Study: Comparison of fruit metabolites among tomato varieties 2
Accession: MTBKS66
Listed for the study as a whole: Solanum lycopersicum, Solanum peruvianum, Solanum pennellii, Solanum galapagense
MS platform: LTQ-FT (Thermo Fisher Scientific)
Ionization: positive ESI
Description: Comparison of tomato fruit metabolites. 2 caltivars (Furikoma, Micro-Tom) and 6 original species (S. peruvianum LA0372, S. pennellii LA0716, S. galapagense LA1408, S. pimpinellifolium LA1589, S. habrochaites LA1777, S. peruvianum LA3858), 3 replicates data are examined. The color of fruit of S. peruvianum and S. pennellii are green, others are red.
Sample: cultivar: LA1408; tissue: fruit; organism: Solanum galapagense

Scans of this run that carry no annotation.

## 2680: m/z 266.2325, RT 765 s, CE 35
# m/z	Intensität %
238.0665	100
202.0504	73
257.0063	36
248.1629	14
257.9846	11
174.0947	10
166.9137	8
166.1232	7
249.0858	7
119.0729	7

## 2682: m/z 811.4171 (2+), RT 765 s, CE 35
# m/z	Intensität %
736.7685	100
680.2000	48
737.4772	34
788.5010	26
680.9427	18
1165.5042	18
793.6063	12
666.2497	12
722.8246	10
1164.4824	8

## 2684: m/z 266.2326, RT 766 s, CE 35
# m/z	Intensität %
237.9045	100
202.1109	52
257.1536	30
167.0773	17
174.0267	16
248.1881	15
257.9229	10
194.8058	9
166.1197	9
238.9214	7

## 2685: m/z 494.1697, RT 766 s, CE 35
# m/z	Intensität %
211.0890	100
181.1595	7
476.1401	4

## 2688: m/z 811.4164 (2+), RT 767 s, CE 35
# m/z	Intensität %
736.7913	100
680.2457	56
737.4869	36
788.5504	26
1165.4835	18
681.0023	17
723.1529	15
666.1876	12
1222.5488	10
1164.5454	9

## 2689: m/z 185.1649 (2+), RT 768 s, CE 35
# m/z	Intensität %
176.4305	100
167.6233	12
203.2332	9
121.2192	6
149.0672	5

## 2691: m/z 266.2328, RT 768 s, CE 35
# m/z	Intensität %
237.9597	100
257.2407	70
201.9604	54
248.2599	26
166.0766	18
174.1159	10
220.0520	9
238.7951	8
167.0858	7
222.1446	7

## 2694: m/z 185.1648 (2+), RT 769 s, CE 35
# m/z	Intensität %
176.4543	100
203.2438	9
167.6645	9
149.0865	7
121.1666	6

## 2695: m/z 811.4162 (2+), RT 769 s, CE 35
# m/z	Intensität %
736.7659	100
680.3860	64
737.5574	32
1165.4807	20
788.3076	16
666.2247	13
722.7745	11
1164.5715	10
793.6649	8
1222.5995	8

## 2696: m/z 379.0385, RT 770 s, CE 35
# m/z	Intensität %
310.9714	100
309.9749	30

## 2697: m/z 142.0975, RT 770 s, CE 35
# m/z	Intensität %
98.0017	100
124.1210	22
125.1052	9
114.0797	7
95.9723	5
132.9572	5

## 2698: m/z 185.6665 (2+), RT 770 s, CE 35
# m/z	Intensität %
176.4981	100
167.7741	11
177.2408	11
203.2601	10
149.1591	9
121.2339	7

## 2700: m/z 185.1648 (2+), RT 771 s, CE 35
# m/z	Intensität %
176.4783	100
149.2560	11
203.2975	10
167.6389	9
121.1768	6

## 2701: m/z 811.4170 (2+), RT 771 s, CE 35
# m/z	Intensität %
736.7948	100
680.1939	57
737.5598	37
788.4536	23
1165.4800	22
723.0493	19
680.9947	18
666.1431	13
793.7010	11
1066.4810	9

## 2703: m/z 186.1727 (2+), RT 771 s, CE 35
# m/z	Intensität %
177.3007	100
168.6436	14

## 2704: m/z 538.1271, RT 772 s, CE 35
# m/z	Intensität %
334.0187	100
409.0412	60
306.1362	12
520.1631	10
231.1254	8
317.1476	6

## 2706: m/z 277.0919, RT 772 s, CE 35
# m/z	Intensität %
115.1442	100
235.1896	30
259.2512	16
187.1558	11
248.9080	9
177.1891	6
231.1038	6
221.1784	3

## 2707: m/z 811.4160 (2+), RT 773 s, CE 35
# m/z	Intensität %
736.9446	100
680.2178	44
788.5162	20
1165.4436	18
666.3690	15
793.7190	12
681.0021	11
722.8498	11
1164.4849	9
1222.5076	7

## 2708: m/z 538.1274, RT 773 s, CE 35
# m/z	Intensität %
333.9901	100
409.0153	63
306.0674	13
520.0823	10
231.1061	7
317.1982	6

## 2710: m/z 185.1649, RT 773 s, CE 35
# m/z	Intensität %
149.1913	100
125.1613	12
156.1745	4
131.1724	3

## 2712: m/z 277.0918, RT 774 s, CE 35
# m/z	Intensität %
115.1451	100

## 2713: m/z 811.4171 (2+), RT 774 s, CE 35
# m/z	Intensität %
737.0010	100
680.5372	42
788.4763	22
1165.5270	19
679.9089	14
723.0214	13
736.3452	12
666.2477	10
1164.4675	8
1222.5278	7

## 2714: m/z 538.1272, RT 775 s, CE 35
# m/z	Intensität %
334.0933	100
409.1136	60
306.0464	13
520.1669	11
231.0957	8
317.0161	5

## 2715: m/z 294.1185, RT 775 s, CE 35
# m/z	Intensität %
249.0519	100
129.1004	7
231.2221	7
277.1576	4
173.0746	3

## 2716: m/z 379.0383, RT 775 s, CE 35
# m/z	Intensität %
310.9777	100
309.9831	30

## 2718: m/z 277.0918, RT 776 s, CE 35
# m/z	Intensität %
115.0497	100
87.0911	5

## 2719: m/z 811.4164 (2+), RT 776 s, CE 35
# m/z	Intensität %
736.9292	100
680.4203	47
788.4568	16
1165.5374	14
723.0590	12
793.6526	10
666.2266	9
1164.4929	8
1222.4506	6
1066.5276	5

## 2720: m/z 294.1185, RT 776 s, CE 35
# m/z	Intensität %
249.0776	100
129.1353	12
231.1186	11
277.2038	6
276.1695	3

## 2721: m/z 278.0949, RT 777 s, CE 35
# m/z	Intensität %
115.0932	100
116.1133	76
260.1046	34
235.1857	8
268.9794	6
236.2462	6
232.1273	5
255.8488	4
88.0827	4
272.0316	4

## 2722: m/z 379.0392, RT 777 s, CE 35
# m/z	Intensität %
310.9620	100
309.9895	31

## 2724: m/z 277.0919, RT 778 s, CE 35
# m/z	Intensität %
115.0724	100
87.1021	5

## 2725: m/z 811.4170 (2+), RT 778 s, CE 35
# m/z	Intensität %
736.8160	100
680.2026	41
788.4730	25
737.5609	23
1165.4813	17
680.9954	15
666.4511	12
793.6397	9
723.0953	9
1066.3896	8

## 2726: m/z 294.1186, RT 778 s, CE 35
# m/z	Intensität %
249.0924	100
231.1459	5
277.1724	4
276.1285	4
173.1499	4

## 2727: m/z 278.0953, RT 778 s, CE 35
# m/z	Intensität %
115.0689	100
260.1321	80
269.0452	22
232.1096	13
263.7348	11
250.0623	9
261.0787	8
236.2165	6
255.2086	6
269.7341	5

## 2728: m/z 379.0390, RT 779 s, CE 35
# m/z	Intensität %
310.9747	100
309.9876	29

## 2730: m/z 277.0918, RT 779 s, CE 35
# m/z	Intensität %
115.0174	100
87.0508	5

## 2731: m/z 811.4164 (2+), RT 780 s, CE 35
# m/z	Intensität %
736.7881	100
680.2029	51
737.6055	40
788.5730	28
1165.4934	16
680.9854	15
722.8697	14
666.2067	14
793.7061	11
1222.4666	8

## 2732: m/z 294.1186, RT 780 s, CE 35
# m/z	Intensität %
249.1826	100
276.1909	3
173.0706	3

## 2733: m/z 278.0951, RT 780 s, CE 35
# m/z	Intensität %
260.0721	100
116.1585	57
115.0753	51
232.0006	17
235.2480	15
236.2410	14
256.1833	11
260.9283	9
202.1133	7
234.2176	7

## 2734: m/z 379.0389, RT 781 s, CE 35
# m/z	Intensität %
310.9761	100
310.0389	38

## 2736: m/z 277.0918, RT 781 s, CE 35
# m/z	Intensität %
115.1298	100
235.1601	17
259.1386	14
249.1938	7
231.1838	7
232.1955	4
175.1527	4

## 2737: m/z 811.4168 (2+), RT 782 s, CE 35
# m/z	Intensität %
736.9049	100
680.3816	42
1165.5179	16
722.9606	14
788.3361	13
666.5549	11
1066.4846	8
1164.5377	7
793.9919	6
788.9871	6

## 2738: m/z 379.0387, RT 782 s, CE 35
# m/z	Intensität %
310.9736	100
310.0095	32

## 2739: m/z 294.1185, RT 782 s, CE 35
# m/z	Intensität %
249.0424	100
276.0161	3

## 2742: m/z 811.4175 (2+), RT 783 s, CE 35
# m/z	Intensität %
736.7950	100
680.2484	44
737.4835	35
788.3694	20
1165.4561	15
680.9984	13
722.8735	12
666.2426	11
793.5897	10
1164.5851	9

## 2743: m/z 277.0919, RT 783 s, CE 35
# m/z	Intensität %
235.2510	100
115.0070	75
259.1443	46
249.2285	29
231.1489	15
177.0770	13
216.9300	9
247.1552	9
268.0206	8
211.1131	8

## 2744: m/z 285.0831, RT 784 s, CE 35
# m/z	Intensität %
153.0472	100

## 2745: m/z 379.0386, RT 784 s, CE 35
# m/z	Intensität %
310.9896	100
309.9818	28

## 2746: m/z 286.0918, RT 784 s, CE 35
# m/z	Intensität %
124.0287	100
154.0798	64
153.0729	59
250.0874	12
268.2006	7

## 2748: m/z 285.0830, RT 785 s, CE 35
# m/z	Intensität %
153.0332	100

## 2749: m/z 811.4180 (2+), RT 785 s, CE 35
# m/z	Intensität %
736.7532	100
680.4821	46
737.4778	35
1165.5164	21
679.8743	15
788.2709	15
666.5184	15
722.8561	14
1164.5452	10
793.8984	9

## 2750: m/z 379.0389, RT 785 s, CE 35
# m/z	Intensität %
310.9659	100
309.9742	30

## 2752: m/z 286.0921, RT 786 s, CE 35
# m/z	Intensität %
154.0364	100
153.0634	94
124.0020	57
250.1469	11
268.0784	9

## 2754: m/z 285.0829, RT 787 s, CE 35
# m/z	Intensität %
153.0812	100

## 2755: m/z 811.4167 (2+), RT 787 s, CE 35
# m/z	Intensität %
736.7853	100
680.5483	50
737.3924	30
788.5012	23
1165.5355	23
679.8969	16
722.7548	13
793.6638	12
666.2278	11
1164.4741	10

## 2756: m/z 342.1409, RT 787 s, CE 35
# m/z	Intensität %
180.1165	100

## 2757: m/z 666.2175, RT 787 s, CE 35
# m/z	Intensität %
648.0637	100
486.0287	23
308.1596	4

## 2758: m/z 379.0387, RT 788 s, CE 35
# m/z	Intensität %
310.9799	100
309.9931	31

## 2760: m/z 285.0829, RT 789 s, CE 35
# m/z	Intensität %
153.0492	100

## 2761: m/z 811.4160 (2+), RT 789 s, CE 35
# m/z	Intensität %
736.9208	100
680.2623	41
1165.5636	15
680.9902	13
788.3577	13
723.0489	10
793.6376	8
666.3461	7
1222.5793	6
1164.5330	6

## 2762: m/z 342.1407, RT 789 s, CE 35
# m/z	Intensität %
180.1036	100

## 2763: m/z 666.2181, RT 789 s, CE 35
# m/z	Intensität %
648.0439	100
485.9729	24
308.1475	4

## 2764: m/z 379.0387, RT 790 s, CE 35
# m/z	Intensität %
310.9749	100
309.9492	31

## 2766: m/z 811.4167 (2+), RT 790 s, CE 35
# m/z	Intensität %
736.7352	100
680.2324	53
737.4379	38
1165.4811	22
680.9811	21
788.4895	19
722.8431	16
666.2025	12
793.6063	10
1066.5237	8

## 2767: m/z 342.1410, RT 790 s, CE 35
# m/z	Intensität %
180.1303	100

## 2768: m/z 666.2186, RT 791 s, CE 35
# m/z	Intensität %
648.0029	100
486.0239	25
308.2072	4

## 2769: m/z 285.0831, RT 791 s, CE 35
# m/z	Intensität %
153.0298	100
267.1202	3

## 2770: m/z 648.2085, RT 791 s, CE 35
# m/z	Intensität %
486.0911	100
308.0981	78
339.1380	18
189.1586	8
357.0464	8
468.0970	6
470.0059	5
630.0572	4

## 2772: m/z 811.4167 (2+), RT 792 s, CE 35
# m/z	Intensität %
736.7590	100
680.5230	57
737.4328	25
788.4771	24
1165.4634	21
723.0131	15
679.8240	15
666.1599	12
1222.4828	10
1164.5090	8

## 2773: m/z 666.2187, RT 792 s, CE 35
# m/z	Intensität %
648.0053	100
486.0156	27
308.1024	5

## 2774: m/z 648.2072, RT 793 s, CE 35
# m/z	Intensität %
486.0508	100
308.0963	78
339.0942	11
189.1152	8
356.8892	7
468.1901	6
470.0824	4
519.0862	4
233.0852	3

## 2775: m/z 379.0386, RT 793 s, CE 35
# m/z	Intensität %
310.9255	100
309.9630	30

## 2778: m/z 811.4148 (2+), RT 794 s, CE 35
# m/z	Intensität %
736.7474	100
680.2502	53
737.4978	40
788.5001	28
1165.5632	21
722.7418	15
680.9461	13
666.1880	13
1164.6276	9
1222.4661	9

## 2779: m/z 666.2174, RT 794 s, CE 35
# m/z	Intensität %
648.0504	100
485.9994	28
308.0719	4

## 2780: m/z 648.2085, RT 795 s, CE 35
# m/z	Intensität %
486.1298	100
308.2134	74
339.1542	14
189.0477	8
356.9924	7
468.1519	5
470.0779	5
518.9731	3
313.0925	3

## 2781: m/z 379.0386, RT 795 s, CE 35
# m/z	Intensität %
310.9704	100
309.9761	29

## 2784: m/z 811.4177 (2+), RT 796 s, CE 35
# m/z	Intensität %
736.9406	100
680.3897	52
788.4852	18
1165.5380	16
723.0242	14
666.5113	9
793.6782	8
1222.5405	7
1166.6002	7
737.8773	6

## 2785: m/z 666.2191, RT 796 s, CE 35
# m/z	Intensität %
648.0615	100
486.0045	31
308.1362	6

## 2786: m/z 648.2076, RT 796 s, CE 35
# m/z	Intensität %
485.9882	100
308.1061	77
339.1419	13
356.9168	7
189.0874	6
468.1986	4
470.1181	4

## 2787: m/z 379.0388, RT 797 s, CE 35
# m/z	Intensität %
311.0019	100
309.9995	29

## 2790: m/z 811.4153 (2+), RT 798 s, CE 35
# m/z	Intensität %
737.1766	100
680.2490	53
736.4977	29
1165.5049	22
788.5016	22
680.9650	15
722.9599	14
666.2078	12
794.0292	9
1222.4551	9

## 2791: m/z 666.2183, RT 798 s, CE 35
# m/z	Intensität %
647.9971	100
486.1202	27
308.1854	6

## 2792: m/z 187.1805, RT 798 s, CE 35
# m/z	Intensität %
178.3096	100
169.7081	9

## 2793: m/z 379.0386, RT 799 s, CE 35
# m/z	Intensität %
310.9889	100
309.9954	29

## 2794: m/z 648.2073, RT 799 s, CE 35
# m/z	Intensität %
486.0109	100
308.0820	71
339.1086	15
356.8833	6
189.1152	5
468.0579	3
519.0534	3

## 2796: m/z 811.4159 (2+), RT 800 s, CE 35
# m/z	Intensität %
737.0527	100
680.3864	63
736.4420	24
1165.5352	19
788.3370	17
666.2094	14
722.9676	13
793.5720	12
1164.5183	10
789.0667	9

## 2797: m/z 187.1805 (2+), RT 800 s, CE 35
# m/z	Intensität %
178.3037	100
169.6959	9

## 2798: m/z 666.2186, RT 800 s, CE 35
# m/z	Intensität %
648.0593	100
485.9920	31
308.2131	6

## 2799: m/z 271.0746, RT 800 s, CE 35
# m/z	Intensität %
227.1163	100
152.0999	38
237.0833	35
150.0955	16
219.1227	13
176.2209	9
184.0309	5
175.1631	4
209.0774	4

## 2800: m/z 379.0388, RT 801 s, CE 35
# m/z	Intensität %
310.9561	100
310.0419	43

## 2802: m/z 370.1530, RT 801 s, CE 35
# m/z	Intensität %
208.0800	100
191.0942	25
352.1341	4

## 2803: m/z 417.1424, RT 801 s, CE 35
# m/z	Intensität %
399.1348	100
408.2489	94
371.3536	75
377.9200	49
379.8549	47
255.2213	40
288.1041	39
405.2536	32
254.2844	26
133.1289	26

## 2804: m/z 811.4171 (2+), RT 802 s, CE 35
# m/z	Intensität %
736.9457	100
680.2459	39
788.4996	19
1165.5476	15
666.5066	12
680.9860	12
722.8455	10
794.0230	7
1066.4978	6
1222.5322	6

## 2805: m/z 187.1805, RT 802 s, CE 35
# m/z	Intensität %
179.0758	100
146.0109	42
179.7816	22
131.0008	20
180.9029	13
125.0860	12
157.0973	9
140.9201	5
79.0027	5
159.1024	3

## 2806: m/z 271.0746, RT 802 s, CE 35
# m/z	Intensität %
227.1029	100
152.1009	38
237.0792	37
219.0972	16
150.0967	15
209.0799	5
175.1306	5
184.0109	4

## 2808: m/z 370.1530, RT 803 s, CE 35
# m/z	Intensität %
208.0914	100
191.0408	27
352.1745	5

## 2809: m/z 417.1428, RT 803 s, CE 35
# m/z	Intensität %
399.2153	100
254.7706	63
297.9854	38
405.0185	29
327.2352	28
325.2112	25
363.7804	23
384.9449	22
352.2737	22
198.8815	19

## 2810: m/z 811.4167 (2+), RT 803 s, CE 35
# m/z	Intensität %
736.7498	100
680.2438	50
737.4823	33
788.5378	27
666.3300	19
1165.5603	18
680.9726	15
793.7153	15
722.7766	14
1164.5211	12

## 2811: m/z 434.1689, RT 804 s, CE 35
# m/z	Intensität %
254.9979	100
416.8390	69
324.9984	66
313.0809	23
254.2933	14
272.0272	9
163.0362	8
415.9229	8
288.8794	7
284.1919	6

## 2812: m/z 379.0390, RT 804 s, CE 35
# m/z	Intensität %
310.9503	100
310.0358	37
